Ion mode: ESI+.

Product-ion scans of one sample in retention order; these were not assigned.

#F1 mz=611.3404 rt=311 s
peak_list <- data.frame(moz = c(89.0575, 116.0760, 133.0850, 137.0996, 141.0898, 153.0883, 154.1063, 211.0902, 211.1357, 225.1131, 227.0570, 227.1230, 245.1321, 250.1485, 280.1393, 372.2262, 409.2185, 410.2233, 411.2887, 414.2664, 415.2278, 421.2374, 423.2337, 427.2331, 427.3510, 437.2491, 565.3532, 586.5945, 591.3484, 595.3077, 597.3266, 608.3044, 608.4091, 609.3245, 609.3786, 611.3384),
  relInt = c(7, 4, 5, 7, 4, 5, 4, 4, 4, 4, 4, 4, 4, 4, 4, 6, 4, 8, 4, 5, 9, 4, 7, 10, 5, 4, 4, 4, 4, 5, 15, 4, 4, 28, 8, 100))

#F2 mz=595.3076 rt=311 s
peak_list <- data.frame(moz = c(84.0477, 98.9829, 123.0802, 125.0974, 133.0873, 165.0840, 173.1334, 175.1125, 195.0994, 202.0160, 211.0878, 212.1271, 213.1418, 223.1270, 243.0995, 283.1568, 327.2080, 333.1995, 379.2083, 407.2020, 407.2391, 414.1957, 421.1986, 437.2206, 441.2767, 527.3493, 539.2921, 557.3759, 563.3470, 575.2839, 591.3625, 592.2943, 592.3745, 592.4312, 593.3305, 595.3057),
  relInt = c(4, 4, 4, 7, 12, 5, 4, 5, 6, 4, 6, 4, 5, 7, 5, 5, 6, 4, 6, 10, 5, 7, 4, 7, 5, 6, 6, 5, 4, 5, 5, 5, 13, 6, 17, 100))

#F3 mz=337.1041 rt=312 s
peak_list <- data.frame(moz = c(94.0721, 101.0584, 107.0683, 109.1029, 111.0771, 133.0547, 153.1242, 167.1005, 185.0527, 197.0445, 197.1310, 200.0986, 201.1312, 201.1639, 201.9274, 209.0797, 211.0677, 223.1549, 226.7369, 245.0665, 249.1844, 257.0720, 259.0510, 267.1630, 275.1626, 291.1464, 299.2551, 310.2601, 317.2321, 319.2055, 335.2230, 337.1024),
  relInt = c(5, 5, 5, 4, 5, 4, 4, 5, 4, 5, 7, 4, 5, 6, 6, 5, 4, 4, 4, 5, 4, 6, 7, 4, 6, 7, 4, 5, 5, 8, 29, 100))

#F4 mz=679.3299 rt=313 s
peak_list <- data.frame(moz = c(83.0453, 89.0516, 99.0767, 115.0721, 133.0864, 151.0792, 167.1063, 175.1066, 184.0719, 205.7973, 222.1009, 224.1362, 229.1305, 232.1313, 245.1389, 263.1218, 308.1093, 320.1398, 337.1887, 339.1944, 369.1682, 371.1766, 387.1726, 415.2398, 437.2242, 441.3049, 457.2499, 459.7431, 473.2878, 487.2414, 577.3649, 643.9163, 676.2962, 676.4183, 677.3813, 679.3298),
  relInt = c(9, 18, 15, 15, 34, 14, 14, 13, 35, 15, 12, 10, 11, 12, 13, 10, 9, 9, 9, 12, 10, 10, 11, 18, 20, 11, 11, 10, 15, 11, 12, 10, 13, 22, 44, 100))

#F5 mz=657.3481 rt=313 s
peak_list <- data.frame(moz = c(89.0572, 115.0735, 117.0905, 125.0969, 133.0845, 140.0935, 147.0840, 171.1005, 173.1212, 177.0862, 177.1119, 179.1018, 183.1092, 191.1190, 221.1225, 225.1376, 227.1287, 228.1320, 245.1398, 281.1524, 397.2229, 398.2180, 415.2335, 416.2337, 451.2318, 469.2432, 470.2386, 621.3219, 639.3335, 640.3427, 641.3384, 654.3142, 654.4457, 655.3154, 655.3722, 655.4179),
  relInt = c(31, 13, 14, 13, 26, 15, 13, 26, 22, 12, 20, 13, 13, 15, 15, 12, 91, 13, 23, 14, 39, 12, 59, 16, 20, 100, 18, 29, 77, 19, 12, 13, 20, 25, 21, 16))

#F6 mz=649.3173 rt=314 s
peak_list <- data.frame(moz = c(89.0545, 101.0638, 107.0874, 115.0742, 117.0874, 127.1126, 133.0823, 161.0954, 167.1426, 173.0854, 177.1080, 184.0754, 213.1146, 221.1203, 223.1308, 228.1310, 228.1507, 249.1148, 255.1422, 293.1779, 297.0714, 335.1851, 337.1122, 341.2234, 383.2474, 439.2416, 444.2794, 453.2420, 461.2156, 463.2165, 475.2260, 633.3445, 639.9685, 647.3342, 647.3980, 649.3187),
  relInt = c(6, 4, 7, 5, 5, 4, 7, 7, 4, 4, 6, 9, 4, 4, 4, 4, 4, 10, 4, 4, 4, 6, 7, 5, 5, 4, 5, 5, 8, 5, 6, 4, 5, 6, 13, 100))

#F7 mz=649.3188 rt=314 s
peak_list <- data.frame(moz = c(87.0396, 89.0564, 111.0789, 125.0944, 126.0943, 131.0675, 133.0866, 149.1352, 168.1094, 173.1005, 177.1128, 184.0713, 246.1508, 249.1135, 249.1629, 291.1203, 303.1611, 307.1472, 371.2304, 383.2451, 423.1938, 441.2636, 465.2692, 475.2349, 533.2701, 593.3296, 593.3624, 633.3803, 636.6160, 638.3710, 646.0477, 646.3836, 647.3127, 647.3773, 647.4080, 649.3210),
  relInt = c(4, 8, 3, 4, 4, 3, 9, 3, 3, 5, 3, 5, 4, 5, 5, 3, 3, 3, 3, 4, 3, 3, 4, 3, 3, 3, 3, 4, 3, 3, 3, 3, 4, 11, 11, 100))

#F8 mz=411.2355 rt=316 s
peak_list <- data.frame(moz = c(89.0600, 95.0847, 111.0737, 124.0929, 125.0988, 133.0937, 139.1531, 143.1039, 150.0973, 153.0507, 160.1161, 171.0362, 177.1125, 178.0659, 189.1226, 211.0918, 218.1600, 247.1370, 254.1312, 255.2060, 278.2314, 310.7044, 315.2152, 318.6769, 328.1606, 361.2693, 369.1086, 375.2610, 376.1074, 387.1560, 391.2643, 395.1985, 395.3125, 409.2804, 409.3076, 411.2348),
  relInt = c(3, 4, 3, 3, 3, 3, 3, 3, 3, 3, 3, 3, 4, 3, 5, 5, 3, 3, 3, 7, 4, 4, 3, 3, 3, 3, 5, 3, 3, 4, 3, 3, 3, 4, 7, 100))

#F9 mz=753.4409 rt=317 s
peak_list <- data.frame(moz = c(115.0784, 121.1007, 127.0784, 156.0777, 184.0733, 190.1667, 191.1256, 209.1803, 225.0232, 227.1288, 247.1302, 261.1126, 279.0424, 305.6917, 384.7378, 411.2346, 415.2483, 417.2608, 424.7227, 444.7222, 455.3351, 509.2442, 565.3340, 579.3542, 597.3019, 722.3787, 732.4902, 733.4082, 735.4080, 737.3276, 749.4084, 750.4409, 750.4833, 751.4035, 751.4297, 753.4373),
  relInt = c(9, 8, 7, 7, 11, 8, 8, 8, 8, 12, 12, 7, 9, 8, 9, 7, 7, 8, 8, 7, 7, 7, 9, 9, 7, 7, 8, 8, 7, 8, 9, 7, 10, 26, 28, 100))

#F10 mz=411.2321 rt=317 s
peak_list <- data.frame(moz = c(81.0705, 93.0695, 115.0519, 117.0672, 125.0940, 127.0748, 137.0924, 147.0797, 173.0979, 175.1459, 182.0467, 185.1187, 190.1709, 195.0328, 197.1269, 201.1531, 205.1214, 211.0947, 238.0553, 261.9130, 269.1784, 295.2235, 301.0335, 313.3046, 331.1456, 339.1474, 361.2751, 379.2352, 382.6788, 395.2812, 395.3593, 400.2079, 409.2086, 409.2928, 409.3165, 411.2348),
  relInt = c(6, 7, 5, 4, 4, 6, 4, 4, 5, 4, 7, 4, 5, 5, 4, 12, 7, 7, 5, 8, 5, 7, 4, 6, 4, 5, 4, 5, 4, 7, 4, 4, 7, 8, 11, 100))

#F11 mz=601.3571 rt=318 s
peak_list <- data.frame(moz = c(87.0447, 89.0573, 99.0791, 105.0719, 107.0848, 125.0953, 133.0962, 151.1100, 153.0903, 155.0982, 165.1027, 189.1075, 227.1276, 245.1436, 253.1437, 370.2293, 399.2285, 405.1517, 413.2505, 425.3427, 426.3079, 439.2339, 441.2347, 519.5530, 538.3348, 567.3096, 567.3455, 581.3238, 582.3137, 583.3590, 584.3517, 585.3066, 598.3331, 598.3640, 599.3154, 599.3627),
  relInt = c(40, 35, 31, 29, 34, 29, 36, 54, 34, 35, 31, 34, 93, 31, 41, 33, 61, 29, 43, 39, 31, 32, 40, 29, 31, 39, 38, 62, 40, 48, 36, 45, 31, 36, 53, 100))

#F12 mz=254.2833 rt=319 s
peak_list <- data.frame(moz = c(99.0398, 123.1172, 133.0992, 145.0141, 149.1321, 151.1094, 155.0784, 176.0599, 179.1635, 193.1923, 207.1830, 207.2018, 211.0689, 217.0274, 223.1320, 235.2020, 241.1322, 244.1909, 251.1925, 254.2844),
  relInt = c(6, 8, 9, 5, 5, 5, 7, 7, 6, 6, 10, 7, 5, 5, 6, 8, 8, 18, 8, 100))

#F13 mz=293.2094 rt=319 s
peak_list <- data.frame(moz = c(79.0527, 95.0868, 107.0652, 109.0606, 127.0122, 133.0937, 148.1272, 154.0836, 157.1049, 163.0771, 163.1471, 170.0677, 175.1089, 177.1199, 198.0889, 205.0837, 207.0681, 222.1383, 233.0061, 238.0823, 249.0185, 257.1113, 275.2014, 293.2095),
  relInt = c(9, 5, 4, 7, 6, 6, 4, 5, 10, 6, 4, 6, 5, 4, 6, 5, 4, 5, 8, 4, 5, 4, 4, 100))

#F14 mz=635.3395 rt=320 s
peak_list <- data.frame(moz = c(89.0590, 117.0862, 137.0877, 145.0987, 147.1143, 175.0972, 177.1116, 182.1259, 197.1171, 211.0986, 214.0934, 219.1121, 227.1237, 245.1343, 249.1081, 251.1727, 256.1885, 291.1500, 298.1776, 315.1282, 319.1896, 319.2285, 339.1931, 388.7377, 394.2166, 407.2171, 409.2237, 447.2384, 475.2170, 476.2335, 599.3060, 631.0520, 632.3824, 633.3563, 633.4330, 635.3383),
  relInt = c(4, 3, 3, 4, 3, 4, 4, 3, 3, 3, 3, 3, 6, 3, 9, 3, 3, 3, 3, 3, 4, 6, 3, 3, 3, 4, 4, 12, 5, 5, 3, 3, 10, 14, 3, 100))

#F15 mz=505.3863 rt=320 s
peak_list <- data.frame(moz = c(81.0706, 83.0858, 125.0952, 133.0981, 147.1160, 149.1385, 155.1019, 167.1122, 177.0912, 225.0980, 256.1093, 279.1183, 285.1602, 313.1450, 319.1826, 329.2005, 340.2364, 341.2042, 350.3179, 351.3179, 382.3177, 409.2269, 426.2461, 440.1102, 458.2432, 459.3431, 467.3010, 484.3132, 485.2797, 487.3294, 502.3066, 502.3592, 502.7661, 503.3045, 503.3370, 505.3843),
  relInt = c(5, 6, 4, 9, 4, 4, 6, 7, 5, 33, 4, 5, 5, 4, 5, 4, 4, 4, 67, 22, 4, 4, 5, 4, 5, 4, 4, 4, 5, 5, 5, 5, 4, 16, 21, 100))

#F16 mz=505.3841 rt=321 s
peak_list <- data.frame(moz = c(95.0482, 98.0670, 123.1186, 137.0882, 143.0856, 145.1023, 207.2164, 225.0993, 233.1162, 243.1294, 245.1359, 251.1561, 274.0946, 291.1681, 292.1801, 328.2819, 350.2758, 350.3177, 351.3217, 356.6905, 379.7301, 387.2598, 453.3311, 469.3300, 485.3254, 487.3303, 489.3232, 502.2791, 502.3193, 503.2939, 503.3264, 503.7168, 505.3869),
  relInt = c(2, 2, 4, 2, 3, 3, 3, 39, 3, 3, 3, 3, 3, 3, 3, 3, 4, 79, 29, 2, 3, 2, 3, 3, 3, 3, 3, 2, 3, 11, 14, 3, 100))

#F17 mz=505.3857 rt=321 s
peak_list <- data.frame(moz = c(89.0558, 99.0596, 135.1139, 157.0819, 164.0780, 187.1539, 197.1075, 205.1153, 225.0987, 225.1349, 226.1043, 226.1642, 246.0817, 281.2737, 282.2870, 321.1504, 334.7317, 349.2051, 350.3162, 351.3207, 351.3602, 354.2046, 358.2030, 391.2893, 427.2092, 435.3171, 439.2943, 471.3332, 472.3673, 485.2758, 485.3331, 502.2853, 502.3318, 503.2645, 503.3238, 505.3863),
  relInt = c(3, 4, 5, 6, 4, 4, 4, 6, 27, 3, 10, 3, 5, 3, 4, 4, 4, 4, 97, 28, 8, 4, 4, 4, 6, 5, 4, 3, 3, 4, 4, 4, 5, 6, 22, 100))

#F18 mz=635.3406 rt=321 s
peak_list <- data.frame(moz = c(97.0680, 109.0965, 131.0873, 147.0941, 148.1237, 153.1043, 171.0952, 173.0961, 177.0903, 177.1187, 182.1054, 184.0721, 189.1325, 217.1436, 224.0575, 305.1400, 323.1811, 349.1944, 363.1787, 365.2567, 373.2136, 376.1760, 417.2263, 447.2097, 465.2329, 475.2229, 488.2539, 579.3464, 595.3160, 597.3439, 627.4413, 632.3400, 632.3964, 633.3522, 633.4047, 635.3392),
  relInt = c(5, 4, 9, 5, 4, 5, 6, 6, 7, 4, 4, 9, 5, 5, 5, 5, 6, 4, 5, 5, 5, 5, 5, 4, 6, 12, 4, 5, 5, 7, 5, 6, 10, 23, 10, 100))

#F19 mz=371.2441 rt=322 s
peak_list <- data.frame(moz = c(83.0854, 97.1003, 99.0794, 99.9820, 106.0873, 125.0947, 127.1125, 155.0888, 160.0539, 168.0779, 171.1001, 177.1315, 181.0999, 189.1132, 191.1792, 207.0971, 207.1349, 215.0621, 267.9365, 271.9403, 274.9295, 277.9892, 306.1900, 311.2205, 316.1098, 329.0713, 330.2408, 333.1009, 349.2279, 350.1918, 350.9550, 351.3416, 354.2830, 369.2647, 369.3468, 371.2453),
  relInt = c(5, 16, 7, 16, 7, 6, 21, 5, 7, 7, 9, 6, 7, 9, 7, 6, 6, 5, 7, 8, 5, 7, 7, 6, 7, 7, 6, 8, 6, 7, 5, 5, 6, 22, 28, 100))

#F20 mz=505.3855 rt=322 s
peak_list <- data.frame(moz = c(83.0815, 107.0871, 156.0785, 165.0904, 173.1267, 175.1526, 187.1461, 225.0969, 225.1553, 226.1028, 233.1245, 264.1886, 282.2886, 350.3157, 350.6701, 351.1661, 351.3197, 375.2780, 425.3504, 453.3498, 455.3394, 471.3494, 474.3217, 485.3216, 496.2910, 502.3150, 503.2621, 503.2984, 503.3485, 505.3871),
  relInt = c(4, 8, 7, 6, 5, 5, 3, 29, 3, 5, 4, 3, 4, 100, 3, 4, 22, 4, 5, 3, 3, 12, 3, 3, 5, 3, 6, 14, 18, 70))

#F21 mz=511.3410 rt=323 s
peak_list <- data.frame(moz = c(95.0459, 99.0471, 107.0501, 116.9908, 123.0781, 127.1087, 155.1083, 159.1199, 165.0929, 171.0428, 171.1397, 184.0745, 220.1827, 224.1025, 231.1444, 231.1779, 254.1476, 254.1882, 267.1645, 277.1807, 282.3090, 311.0981, 318.2638, 339.2133, 347.2151, 381.7170, 416.4585, 455.3375, 457.3585, 477.2773, 494.3119, 495.4256, 509.2622, 509.3009, 509.3376, 511.3401),
  relInt = c(5, 5, 4, 4, 5, 8, 4, 6, 4, 5, 4, 9, 4, 5, 4, 4, 6, 4, 5, 8, 5, 6, 5, 5, 5, 5, 4, 7, 7, 4, 7, 5, 6, 14, 11, 100))

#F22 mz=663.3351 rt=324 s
peak_list <- data.frame(moz = c(87.0445, 89.0542, 102.0994, 111.0782, 127.0707, 139.1078, 155.1033, 184.0752, 213.1248, 227.1303, 228.1174, 239.1270, 249.1107, 249.1663, 319.1645, 367.2207, 399.2297, 415.2279, 437.2161, 454.2444, 457.2808, 473.2650, 475.2298, 476.2261, 487.3157, 620.4151, 625.2769, 625.3724, 627.3644, 643.3738, 644.4224, 649.4077, 660.3677, 661.3640, 661.4023, 663.3362),
  relInt = c(3, 2, 2, 3, 2, 2, 2, 3, 2, 5, 1, 2, 5, 1, 2, 1, 2, 2, 6, 1, 2, 1, 8, 2, 1, 1, 2, 1, 3, 2, 2, 2, 5, 4, 8, 100))

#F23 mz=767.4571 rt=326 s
peak_list <- data.frame(moz = c(105.0550, 115.0791, 133.0742, 133.0887, 157.0978, 177.1106, 207.1347, 227.1274, 229.1431, 235.1623, 279.2202, 301.1729, 318.1652, 353.2285, 379.2430, 398.2111, 403.2303, 421.2296, 429.2571, 437.2099, 511.3394, 541.2731, 579.2324, 579.3491, 597.3527, 623.4783, 654.3702, 693.3801, 705.3689, 763.4150, 764.4165, 764.4698, 764.5397, 765.4284, 765.4999, 767.4534),
  relInt = c(3, 4, 4, 4, 3, 5, 3, 7, 4, 3, 3, 4, 4, 4, 3, 3, 3, 3, 3, 5, 11, 3, 3, 11, 3, 3, 3, 3, 3, 6, 3, 3, 4, 12, 5, 100))

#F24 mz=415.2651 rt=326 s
peak_list <- data.frame(moz = c(99.0397, 123.0820, 125.0917, 133.0951, 149.1020, 151.1109, 153.0208, 163.0713, 163.1105, 197.2078, 201.1251, 207.1021, 227.0577, 231.0552, 249.0800, 251.0021, 282.2874, 285.1429, 288.0721, 293.2262, 297.2400, 304.2662, 316.1329, 323.1985, 335.2744, 337.2052, 359.2174, 370.2145, 383.2809, 395.2514, 395.3029, 397.2798, 405.1749, 406.2166, 413.2744, 415.2669),
  relInt = c(3, 3, 3, 7, 3, 3, 3, 3, 3, 7, 3, 8, 3, 4, 4, 3, 3, 3, 4, 4, 3, 3, 3, 3, 3, 3, 4, 3, 3, 3, 3, 5, 5, 4, 7, 100))

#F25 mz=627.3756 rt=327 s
peak_list <- data.frame(moz = c(89.0555, 95.0865, 125.0939, 135.1151, 152.1126, 171.0977, 173.1167, 175.0996, 180.1115, 189.1135, 227.1292, 228.1295, 243.0492, 253.2171, 316.2039, 415.2346, 421.2587, 427.2560, 439.2714, 440.2830, 480.0006, 542.0044, 565.3730, 591.3619, 595.3749, 609.2977, 609.3727, 611.3658, 613.3917, 622.0423, 623.0216, 624.0334, 624.3436, 625.0318, 625.3389, 625.4083),
  relInt = c(18, 11, 14, 14, 11, 19, 11, 10, 10, 10, 91, 18, 10, 13, 11, 21, 13, 13, 62, 29, 11, 19, 11, 11, 12, 10, 24, 10, 10, 10, 10, 92, 100, 32, 50, 18))

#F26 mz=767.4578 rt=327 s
peak_list <- data.frame(moz = c(89.0573, 99.0794, 120.9977, 125.0933, 133.0861, 167.0573, 184.0729, 199.1709, 211.0912, 229.1375, 287.0068, 305.2278, 317.1352, 351.2096, 353.2321, 401.2157, 437.2189, 511.3491, 549.7767, 579.3462, 580.3569, 595.3215, 621.3197, 673.2368, 708.4499, 747.4576, 749.4654, 756.4645, 763.4240, 763.4616, 763.5183, 764.4201, 764.4680, 765.4392, 765.5316, 767.4600),
  relInt = c(5, 4, 3, 5, 3, 3, 5, 3, 3, 5, 3, 3, 3, 3, 7, 4, 3, 6, 3, 8, 5, 3, 3, 3, 4, 5, 4, 4, 3, 7, 4, 5, 6, 26, 3, 100))

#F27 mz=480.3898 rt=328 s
peak_list <- data.frame(moz = c(89.0552, 104.1036, 109.0200, 119.0810, 125.1126, 135.0791, 155.1173, 165.0907, 189.1289, 199.1682, 200.1036, 205.1276, 210.1180, 240.2635, 261.1889, 273.9814, 281.2965, 282.2944, 287.1913, 337.2690, 338.2127, 338.2905, 350.3142, 351.3188, 371.1482, 387.1620, 405.1704, 407.3332, 428.1719, 447.2724, 465.2907, 477.3045, 477.7986, 478.3416, 478.4051, 480.3903),
  relInt = c(14, 3, 3, 4, 4, 3, 3, 6, 3, 10, 14, 4, 3, 4, 4, 3, 8, 3, 3, 5, 5, 3, 49, 21, 3, 7, 5, 3, 3, 4, 3, 4, 3, 5, 11, 100))

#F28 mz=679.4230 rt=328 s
peak_list <- data.frame(moz = c(133.0832, 153.0922, 157.0895, 163.1109, 167.1084, 183.1079, 184.0739, 191.1032, 195.0419, 211.1473, 219.1072, 227.1312, 235.1535, 245.1575, 265.2517, 309.2059, 314.1070, 358.3177, 365.1603, 367.2014, 381.1811, 453.2481, 489.2764, 507.2746, 627.3448, 642.3322, 647.4495, 649.3589, 676.0757, 676.3777, 676.4752, 676.6332, 677.3474, 677.3973, 677.4692, 679.4203),
  relInt = c(7, 5, 5, 5, 6, 6, 16, 4, 4, 4, 5, 6, 6, 5, 4, 5, 4, 5, 6, 4, 5, 4, 5, 4, 4, 6, 4, 4, 4, 6, 6, 4, 11, 13, 6, 100))

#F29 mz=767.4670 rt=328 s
peak_list <- data.frame(moz = c(89.0659, 99.0797, 125.0969, 133.0926, 153.0940, 171.0954, 184.0714, 187.1462, 193.1218, 227.1228, 278.0363, 319.1547, 335.2182, 349.1642, 353.2295, 380.1991, 401.2108, 425.3590, 437.2109, 438.2197, 453.3159, 499.3081, 505.2798, 546.3464, 550.3145, 570.3482, 579.3564, 703.3070, 730.4263, 750.4626, 763.4453, 764.4587, 765.3581, 765.4355, 765.4943, 767.4647),
  relInt = c(3, 4, 4, 3, 3, 3, 8, 3, 4, 3, 3, 3, 3, 3, 4, 3, 3, 3, 3, 3, 3, 4, 4, 3, 4, 3, 4, 3, 3, 3, 3, 5, 4, 22, 4, 100))

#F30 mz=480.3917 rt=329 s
peak_list <- data.frame(moz = c(105.0736, 114.0631, 133.1022, 139.0820, 143.1054, 153.0262, 157.0968, 177.1121, 199.1705, 200.1067, 209.1462, 215.1198, 222.9658, 240.2722, 244.2260, 249.1930, 254.1215, 281.2968, 287.1915, 327.2046, 331.1276, 339.0220, 350.3148, 351.1294, 351.1521, 351.3223, 352.3177, 422.4491, 427.3220, 431.1677, 437.3992, 461.2990, 478.2846, 478.3733, 478.4123, 480.3917),
  relInt = c(3, 4, 8, 4, 3, 3, 4, 5, 18, 9, 3, 4, 3, 3, 3, 6, 3, 8, 3, 3, 3, 3, 59, 3, 3, 15, 4, 3, 4, 3, 3, 4, 3, 3, 13, 100))

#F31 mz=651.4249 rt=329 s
peak_list <- data.frame(moz = c(80.0518, 121.1007, 123.1169, 133.0881, 153.1285, 155.0860, 160.1100, 163.1061, 173.1310, 191.1241, 205.1206, 239.2459, 240.2814, 269.1739, 280.2633, 331.2872, 337.1776, 339.1865, 339.2730, 387.2106, 389.2607, 392.2186, 426.2288, 441.2519, 442.3053, 477.2931, 491.2444, 491.3191, 492.3233, 493.2465, 607.3256, 613.3528, 648.3527, 649.3527, 649.4198, 651.4283),
  relInt = c(5, 6, 7, 6, 5, 5, 6, 5, 7, 13, 9, 8, 5, 6, 5, 6, 12, 5, 5, 5, 5, 6, 6, 6, 5, 6, 5, 12, 11, 5, 6, 6, 9, 16, 9, 100))

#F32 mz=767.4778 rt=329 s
peak_list <- data.frame(moz = c(85.0616, 123.0476, 123.0808, 130.0887, 133.0834, 149.0891, 159.1178, 177.1082, 208.1366, 213.1125, 213.1420, 219.1549, 227.1680, 291.1896, 311.8102, 375.2077, 379.1873, 397.2241, 426.2444, 437.2218, 451.2245, 457.2328, 495.3474, 507.4038, 549.2961, 577.3470, 579.3351, 674.4568, 693.3922, 705.3810, 749.4547, 764.4175, 764.4901, 764.5568, 765.3347, 765.4279),
  relInt = c(15, 16, 18, 19, 25, 21, 14, 19, 15, 16, 18, 19, 15, 15, 19, 15, 16, 15, 17, 20, 15, 24, 15, 17, 29, 18, 18, 15, 15, 18, 20, 27, 20, 20, 25, 100))

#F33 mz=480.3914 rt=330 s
peak_list <- data.frame(moz = c(99.0788, 119.0863, 121.1001, 135.1166, 143.0786, 146.9909, 172.1039, 175.1017, 184.0649, 187.1119, 199.1477, 199.1698, 200.1033, 201.1110, 240.2624, 259.9523, 281.2970, 283.1758, 293.2090, 313.1718, 334.1778, 336.0565, 337.2636, 350.3175, 351.3210, 369.1534, 379.1927, 387.1612, 437.3889, 443.1803, 459.2523, 461.2972, 477.3196, 478.2871, 478.4111, 480.3922),
  relInt = c(5, 3, 3, 2, 2, 2, 3, 3, 3, 3, 3, 3, 23, 3, 4, 3, 4, 2, 3, 2, 3, 3, 3, 35, 16, 4, 3, 4, 3, 3, 3, 3, 5, 7, 21, 100))

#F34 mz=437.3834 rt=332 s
peak_list <- data.frame(moz = c(81.0665, 93.0676, 98.1060, 131.0688, 139.0883, 139.1199, 141.0867, 143.1042, 155.0781, 156.0897, 157.0958, 158.1028, 177.0267, 199.1658, 200.1373, 227.1310, 266.0439, 281.2944, 293.2508, 325.3304, 345.1537, 364.1426, 369.2120, 370.1525, 383.3143, 396.6898, 414.2693, 417.2400, 421.1927, 421.2894, 435.1470, 435.2115, 435.2724, 435.3189, 435.3674, 437.3860),
  relInt = c(1, 2, 1, 1, 2, 1, 1, 1, 1, 1, 23, 2, 1, 1, 1, 1, 1, 1, 1, 1, 1, 1, 1, 1, 1, 1, 1, 1, 1, 1, 1, 1, 3, 13, 11, 100))

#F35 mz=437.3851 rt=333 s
peak_list <- data.frame(moz = c(93.0655, 111.0811, 129.0705, 133.0868, 139.0833, 140.0911, 141.0921, 155.0838, 155.1055, 157.0963, 158.0990, 193.1272, 200.1390, 204.1792, 211.0578, 243.1555, 259.1678, 263.2324, 264.1075, 287.0593, 293.2006, 298.6730, 361.2367, 394.3397, 398.7246, 417.2930, 419.2841, 423.7399, 428.7872, 430.1961, 435.2252, 435.2653, 435.3189, 435.3740, 435.4232, 437.3854),
  relInt = c(1, 1, 1, 1, 2, 1, 1, 1, 1, 20, 2, 1, 1, 1, 1, 1, 1, 1, 1, 1, 1, 1, 1, 1, 1, 1, 1, 1, 1, 1, 1, 3, 15, 4, 1, 100))

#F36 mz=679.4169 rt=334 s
peak_list <- data.frame(moz = c(122.1037, 133.0862, 159.0983, 184.0743, 191.0851, 203.1043, 227.1378, 229.1592, 267.1208, 277.2542, 291.2113, 329.1977, 385.2581, 393.2152, 418.2348, 421.2368, 431.3274, 468.2462, 477.2892, 491.3160, 492.3139, 505.2783, 505.3567, 508.3302, 521.3403, 599.3554, 637.3672, 639.2568, 641.3670, 655.3832, 659.4489, 676.3179, 676.3718, 677.3466, 677.4141, 679.4172),
  relInt = c(2, 2, 2, 4, 1, 1, 1, 2, 1, 1, 1, 1, 1, 1, 1, 1, 1, 2, 2, 14, 2, 1, 1, 1, 1, 1, 1, 1, 1, 1, 2, 1, 3, 5, 4, 100))

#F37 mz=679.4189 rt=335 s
peak_list <- data.frame(moz = c(87.0414, 97.0702, 99.0776, 129.0906, 149.0915, 163.0716, 175.1023, 184.0738, 221.1504, 281.1687, 329.1754, 331.1902, 333.2227, 355.2295, 368.2134, 371.1605, 382.2427, 415.2614, 439.3212, 449.2687, 467.2395, 469.2350, 477.2960, 491.2733, 491.3148, 492.3100, 545.3707, 621.3693, 625.4602, 637.3793, 660.3348, 661.4340, 676.3942, 677.3574, 677.4288, 679.4201),
  relInt = c(2, 1, 1, 2, 2, 1, 1, 6, 2, 1, 1, 1, 1, 1, 1, 2, 1, 1, 1, 2, 1, 1, 4, 1, 10, 2, 1, 2, 1, 1, 1, 2, 2, 12, 4, 100))

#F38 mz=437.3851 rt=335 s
peak_list <- data.frame(moz = c(83.0844, 118.0858, 119.0876, 133.0997, 137.0869, 139.0857, 157.0962, 158.9958, 169.1206, 174.0804, 200.1368, 201.1611, 215.0619, 239.1438, 243.1848, 249.1555, 269.1218, 270.2247, 281.3031, 311.2350, 325.3123, 326.3268, 337.1642, 350.3151, 351.3264, 371.1863, 382.2740, 394.3437, 405.2097, 408.1862, 435.2379, 435.2696, 435.3225, 435.3654, 437.3870),
  relInt = c(1, 1, 1, 1, 1, 3, 29, 1, 1, 1, 3, 1, 1, 1, 1, 1, 1, 1, 2, 1, 2, 1, 1, 1, 1, 1, 1, 1, 1, 1, 1, 3, 5, 6, 100))

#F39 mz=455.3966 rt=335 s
peak_list <- data.frame(moz = c(119.0838, 139.0655, 153.0926, 157.0961, 163.1120, 174.1249, 180.0884, 183.0949, 189.1130, 201.1077, 211.1457, 217.1628, 263.1566, 265.1838, 281.1941, 282.2824, 283.2706, 284.2878, 341.6711, 367.1739, 392.1402, 411.2867, 412.3262, 417.2653, 419.3303, 420.1796, 420.6638, 422.6736, 425.2785, 432.6714, 435.3119, 438.2917, 438.3651, 453.2866, 453.3398, 455.3929),
  relInt = c(4, 6, 5, 38, 10, 9, 4, 5, 5, 4, 4, 5, 4, 6, 6, 64, 13, 4, 4, 5, 5, 5, 5, 5, 7, 5, 8, 5, 5, 4, 6, 5, 5, 6, 6, 100))

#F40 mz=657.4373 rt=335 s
peak_list <- data.frame(moz = c(89.0631, 116.0582, 121.1013, 136.1185, 177.0922, 189.1097, 191.1472, 193.1215, 203.0970, 227.1283, 239.2393, 245.1358, 255.1384, 259.1682, 260.1724, 279.1274, 313.2718, 321.1965, 332.2919, 365.1559, 411.2356, 447.2652, 448.2760, 453.2476, 455.2603, 469.2636, 518.3105, 621.4098, 623.3398, 637.4273, 639.4341, 640.4619, 654.4873, 655.3905, 655.4268, 657.4442),
  relInt = c(15, 11, 18, 15, 13, 12, 15, 11, 18, 17, 15, 12, 15, 31, 12, 12, 31, 13, 12, 13, 15, 11, 12, 15, 15, 14, 14, 27, 11, 13, 13, 13, 13, 26, 38, 100))
